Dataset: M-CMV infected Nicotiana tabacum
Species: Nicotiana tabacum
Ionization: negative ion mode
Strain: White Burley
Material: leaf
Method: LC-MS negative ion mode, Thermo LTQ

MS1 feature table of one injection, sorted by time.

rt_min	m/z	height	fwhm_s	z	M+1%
3.40	514.8	4.8e3	3	-	-
3.40	686.4	3.7e3	3	1	38
3.40	439.4	2.8e3	4	1	27
3.40	471.3	2.8e3	3	-	-
3.40	825.3	2.6e3	3	1	48
3.40	625.2	2.4e3	3	-	-
3.40	223.1	1.8e3	4	-	-
3.40	472.5	1.5e3	3	-	-
3.40	236.9	1.5e3	12	-	-
3.40	953.3	1.3e3	5	-	-
3.40	805.3	1.3e3	2	-	-
3.40	763.3	7.3e2	15	-	-
3.41	429.3	3.7e3	3	1	37
3.41	685.3	3.1e3	2	-	-
3.41	381.3	1.6e3	3	-	-
3.41	206.4	1.3e3	5	-	-
3.41	774.1	1.2e3	3	-	-
3.42	315.2	1.9e3	3	-	-
3.42	566.1	1.1e3	3	1	58
3.42	469.4	9.4e2	5	-	-
3.42	495.4	8.9e2	4	-	-
3.42	300.3	8.6e2	5	-	-
3.42	767.3	8.1e2	4	-	-
3.42	883.4	2.2e3	3	1	48
3.42	648.4	1.9e3	5	-	-
3.42	885.4	1.4e3	3	-	-
3.42	979.2	1.2e3	3	-	-
3.42	96.2	9.2e2	7	-	-
3.42	833.4	8.1e2	9	-	-
3.43	684.4	1.4e3	5	-	-
3.43	267.1	1.3e3	6	-	-
3.43	983.2	9.3e2	7	-	-
3.43	888.9	8.5e2	4	-	-
3.43	128.1	7.3e2	25	-	-
3.44	243.1	5.2e3	4	-	-
3.44	245.1	4.5e3	3	-	-
3.44	645.3	1.6e3	2	-	-
3.44	106.3	1.5e3	11	-	-
3.44	569.4	1.0e3	8	-	-
3.44	922.1	1.0e3	2	-	-
3.44	947.2	8.7e2	9	-	-
3.44	86.3	7.1e2	4	-	-
3.45	836.6	2.5e3	5	-	-
3.45	619.1	2.3e3	2	-	-
3.45	532.6	1.8e3	2	1	35
3.45	905.1	1.2e3	2	-	-
3.45	644.6	9.9e2	6	-	-
3.46	453.5	4.5e3	3	-	-
3.46	343.3	4.3e3	4	1	29
3.46	906.1	1.2e3	2	1	53
3.46	203.1	1.2e3	3	-	-
3.46	523.2	9.1e2	6	-	-
3.46	554.4	9.0e2	4	-	-
3.47	369.2	4.8e3	2	-	-
3.47	539.0	4.3e3	3	1	33
3.47	477.3	3.6e3	3	1	36
3.47	775.4	3.3e3	4	1	36
3.47	402.2	3.2e3	2	1	36
3.47	493.1	2.4e3	3	-	-
3.47	404.2	2.3e3	3	-	-
3.47	933.0	2.2e3	3	1	41
3.47	825.4	2.2e3	2	-	-
3.47	555.3	2.0e3	2	1	30
3.47	331.3	1.8e3	2	-	-
3.47	814.3	1.6e3	2	1	61
3.47	954.3	1.9e3	3	1	76
3.47	385.3	1.3e3	4	-	-
3.47	854.5	1.3e3	5	-	-
3.47	867.4	1.1e3	4	1	57
3.47	537.3	1.0e3	4	-	-
3.47	368.5	8.8e2	5	-	-
3.47	495.3	7.6e2	7	-	-
3.48	399.3	4.7e3	2	1	23
3.48	417.3	4.3e3	2	1	26
3.48	142.1	3.4e3	3	-	-
3.48	315.3	2.8e3	3	1	24
3.48	447.4	2.3e3	3	-	-
3.48	252.1	1.7e3	3	-	-
3.48	419.4	1.7e3	3	1	37
3.48	136.1	1.6e3	10	-	-
3.48	445.3	1.3e3	3	-	-
3.48	608.4	9.2e2	6	1	57
3.48	924.4	7.7e2	3	-	-
3.49	353.2	3.4e3	3	1	23
3.49	502.0	3.3e3	3	-	-
3.49	803.4	2.3e3	3	1	49
3.49	514.4	2.1e3	2	1	49
3.49	474.3	1.8e3	3	-	-
3.49	236.8	1.3e3	25	-	-
3.49	475.2	1.3e3	2	-	-
3.49	141.1	1.1e3	37	-	-
3.49	607.6	7.6e2	6	-	-
3.50	429.3	3.0e3	5	-	-
3.50	239.2	2.9e3	3	1	22
3.50	709.4	2.8e3	5	1	41
3.50	355.1	2.7e3	2	-	-
3.50	387.3	2.4e3	4	-	-
3.50	455.3	2.1e3	2	-	-
3.50	525.4	2.1e3	2	1	35
3.50	381.3	1.6e3	3	-	-
